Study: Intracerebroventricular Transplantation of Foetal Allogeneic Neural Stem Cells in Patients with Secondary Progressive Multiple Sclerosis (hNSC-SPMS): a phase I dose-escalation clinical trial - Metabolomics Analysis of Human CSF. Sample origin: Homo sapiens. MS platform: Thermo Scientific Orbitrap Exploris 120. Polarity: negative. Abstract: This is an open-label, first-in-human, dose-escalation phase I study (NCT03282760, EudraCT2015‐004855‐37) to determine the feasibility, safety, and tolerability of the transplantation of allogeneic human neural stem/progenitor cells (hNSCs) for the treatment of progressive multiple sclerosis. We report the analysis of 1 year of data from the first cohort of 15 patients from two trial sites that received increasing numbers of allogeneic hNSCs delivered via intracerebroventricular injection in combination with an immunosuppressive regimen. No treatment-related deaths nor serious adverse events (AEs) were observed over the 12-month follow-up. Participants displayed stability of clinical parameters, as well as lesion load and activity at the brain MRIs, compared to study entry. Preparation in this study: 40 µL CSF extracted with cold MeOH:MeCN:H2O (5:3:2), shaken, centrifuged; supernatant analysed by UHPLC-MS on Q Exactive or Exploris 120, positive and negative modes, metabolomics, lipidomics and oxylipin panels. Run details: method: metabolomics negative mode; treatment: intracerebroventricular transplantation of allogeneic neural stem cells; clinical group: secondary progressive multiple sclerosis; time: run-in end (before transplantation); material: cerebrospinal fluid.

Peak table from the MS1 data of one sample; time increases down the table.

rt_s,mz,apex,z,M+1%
111,285.1344,8.0e5,-,-
111,228.0409,6.5e5,-,-
111,448.3070,5.1e5,1,30
111,170.1187,3.8e5,-,-
111,103.0401,3.7e5,-,-
111,262.1660,3.5e5,-,-
111,216.1241,2.1e5,-,-
111,94.9806,1.6e5,-,-
111,197.1183,1.2e5,-,-
111,253.1078,1.2e5,-,-
111,498.2895,1.1e5,-,-
111,209.0820,9.9e4,-,-
111,243.1601,1.2e6,-,-
111,507.2235,2.7e5,-,-
111,211.0612,2.1e5,-,-
111,185.0819,1.5e5,-,-
111,237.0441,1.3e5,-,-
111,249.1529,2.6e5,-,-
111,300.0434,2.6e5,-,-
111,175.0796,1.6e5,-,-
111,255.1602,1.5e5,-,-
111,242.0740,1.2e5,-,-
111,211.1339,1.1e5,-,-
111,163.0765,9.7e4,-,-
111,377.0761,9.1e4,-,-
111,162.0561,8.5e4,-,-
111,231.0876,7.7e4,-,-
111,307.0526,7.4e4,-,-
111,177.0949,6.6e4,-,-
111,276.0578,2.4e5,-,-
111,201.1132,2.3e5,-,-
111,267.0725,1.6e5,-,-
111,377.0217,1.6e5,1,26
111,381.0475,1.1e5,-,-
111,136.8631,1.1e5,-,-
111,155.0827,1.0e5,-,-
111,267.1601,9.6e4,-,-
111,194.0822,8.2e4,-,-
111,82.9541,8.2e4,-,-
111,357.0140,7.6e4,-,-
